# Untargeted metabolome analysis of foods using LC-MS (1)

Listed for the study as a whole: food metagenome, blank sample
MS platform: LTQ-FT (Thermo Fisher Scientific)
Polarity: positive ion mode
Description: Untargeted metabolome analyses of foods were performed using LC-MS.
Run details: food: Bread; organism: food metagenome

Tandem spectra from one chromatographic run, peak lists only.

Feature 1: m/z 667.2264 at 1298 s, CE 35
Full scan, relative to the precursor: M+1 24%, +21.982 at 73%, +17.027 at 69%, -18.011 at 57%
peakList <- data.frame(peak_mz = c(649.0377, 541.5876, 397.0605),
  I = c(24, 100, 82))

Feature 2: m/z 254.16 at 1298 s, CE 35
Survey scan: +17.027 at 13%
peakList <- data.frame(peak_mz = c(237.1731, 236.0178, 212.0859, 195.1704, 194.1578),
  I = c(57, 5, 5, 100, 66))

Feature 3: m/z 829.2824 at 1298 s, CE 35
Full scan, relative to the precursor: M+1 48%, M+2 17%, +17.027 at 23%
peakList <- data.frame(peak_mz = c(810.3546, 703.6876, 689.2846, 439.3945, 285.0959),
  I = c(59, 85, 40, 100, 92))

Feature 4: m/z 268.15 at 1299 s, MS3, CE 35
peakList <- data.frame(peak_mz = c(252.2202, 212.0449),
  I = c(6, 100))

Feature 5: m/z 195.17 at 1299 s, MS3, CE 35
peakList <- data.frame(peak_mz = c(167.0944, 125.0706, 97.9755),
  I = c(100, 12, 10))

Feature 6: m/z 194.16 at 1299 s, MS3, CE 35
peakList <- data.frame(peak_mz = c(167.1274, 166.1418, 125.0419),
  I = c(17, 100, 5))

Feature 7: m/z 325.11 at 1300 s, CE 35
peakList <- data.frame(peak_mz = c(288.8612, 269.1431, 268.1379),
  I = c(11, 31, 100))

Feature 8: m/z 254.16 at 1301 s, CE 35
peakList <- data.frame(peak_mz = c(237.0943, 220.1889, 212.1411, 195.0590, 194.0607),
  I = c(53, 7, 5, 100, 64))

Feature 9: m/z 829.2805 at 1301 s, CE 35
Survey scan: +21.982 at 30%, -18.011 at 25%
peakList <- data.frame(peak_mz = c(793.0009, 785.4973, 486.8486),
  I = c(100, 81, 90))

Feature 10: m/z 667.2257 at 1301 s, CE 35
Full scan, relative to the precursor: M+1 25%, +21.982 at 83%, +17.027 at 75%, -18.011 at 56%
peakList <- data.frame(peak_mz = c(649.4433, 631.3263, 628.9684, 623.3563, 616.1331, 583.2819, 505.0714, 504.3942, 487.5716, 486.7366, 429.0396, 324.9947),
  I = c(88, 85, 22, 13, 79, 26, 10, 100, 11, 32, 34, 31))

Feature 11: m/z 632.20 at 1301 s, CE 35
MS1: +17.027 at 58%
peakList <- data.frame(peak_mz = c(614.5589, 580.4949, 365.1115, 289.9838),
  I = c(6, 8, 100, 68))

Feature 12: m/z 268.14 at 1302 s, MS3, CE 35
peakList <- data.frame(peak_mz = c(252.1911, 212.0881),
  I = c(6, 100))

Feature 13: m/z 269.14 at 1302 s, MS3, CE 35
peakList <- data.frame(peak_mz = c(253.2688, 213.1573, 212.2055),
  I = c(4, 100, 37))

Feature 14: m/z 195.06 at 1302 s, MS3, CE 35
peakList <- data.frame(peak_mz = c(167.0919, 125.0130, 97.9652),
  I = c(100, 9, 10))

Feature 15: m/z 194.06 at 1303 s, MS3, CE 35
peakList <- data.frame(peak_mz = c(176.0401, 166.1394, 125.0362, 96.9762),
  I = c(8, 100, 4, 5))

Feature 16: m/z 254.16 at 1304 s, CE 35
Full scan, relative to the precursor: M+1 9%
peakList <- data.frame(peak_mz = c(237.1906, 212.1801, 195.1393, 194.0669),
  I = c(53, 5, 100, 57))

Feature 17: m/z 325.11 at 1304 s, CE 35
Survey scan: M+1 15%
peakList <- data.frame(peak_mz = c(307.0655, 289.0365, 288.3602, 270.8277, 269.2824, 268.1381, 258.8407),
  I = c(6, 23, 10, 17, 100, 80, 11))

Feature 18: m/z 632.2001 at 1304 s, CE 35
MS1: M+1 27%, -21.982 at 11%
peakList <- data.frame(peak_mz = c(452.2131, 365.0654, 290.2307, 274.1579),
  I = c(4, 81, 100, 6))

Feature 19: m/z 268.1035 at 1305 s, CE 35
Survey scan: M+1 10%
peakList <- data.frame(peak_mz = c(259.7215, 253.9606, 251.1781, 233.1705, 153.0195, 151.9790, 137.0904, 135.9414),
  I = c(8, 10, 19, 5, 100, 79, 45, 29))

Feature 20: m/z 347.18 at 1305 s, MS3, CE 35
peakList <- data.frame(peak_mz = c(317.1867, 255.1876, 203.0017, 185.0237),
  I = c(62, 100, 37, 37))

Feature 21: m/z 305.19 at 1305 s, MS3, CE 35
peakList <- data.frame(peak_mz = c(245.0577, 143.0022, 112.0228),
  I = c(100, 57, 19))

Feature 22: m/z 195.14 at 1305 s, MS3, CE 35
peakList <- data.frame(peak_mz = c(167.1174, 125.0654, 97.9492),
  I = c(100, 15, 6))

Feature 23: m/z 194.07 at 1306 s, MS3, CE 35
peakList <- data.frame(peak_mz = c(176.0078, 166.1346, 96.9854),
  I = c(4, 100, 5))

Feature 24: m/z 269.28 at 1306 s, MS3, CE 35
peakList <- data.frame(peak_mz = c(253.2040, 213.1104, 212.1212),
  I = c(9, 100, 37))

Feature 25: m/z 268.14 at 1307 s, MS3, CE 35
peakList <- data.frame(peak_mz = c(252.1865, 212.0346),
  I = c(7, 100))

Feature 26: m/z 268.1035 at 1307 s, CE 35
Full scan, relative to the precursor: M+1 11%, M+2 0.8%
peakList <- data.frame(peak_mz = c(151.9666, 135.9948),
  I = c(100, 57))

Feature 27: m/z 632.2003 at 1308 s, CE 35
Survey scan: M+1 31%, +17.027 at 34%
peakList <- data.frame(peak_mz = c(614.2735, 365.1891, 290.1876),
  I = c(5, 100, 63))

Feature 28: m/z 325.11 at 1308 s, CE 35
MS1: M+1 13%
peakList <- data.frame(peak_mz = c(307.0387, 288.8712, 271.0208, 269.2213, 268.1607, 212.1245),
  I = c(4, 21, 5, 58, 100, 4))

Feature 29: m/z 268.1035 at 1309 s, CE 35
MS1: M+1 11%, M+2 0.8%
peakList <- data.frame(peak_mz = c(251.2108, 222.9384, 153.0035, 152.0983, 137.0941, 135.9302),
  I = c(20, 5, 100, 46, 40, 45))

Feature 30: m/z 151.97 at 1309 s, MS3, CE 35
peakList <- data.frame(peak_mz = c(135.1053),
  I = c(100))
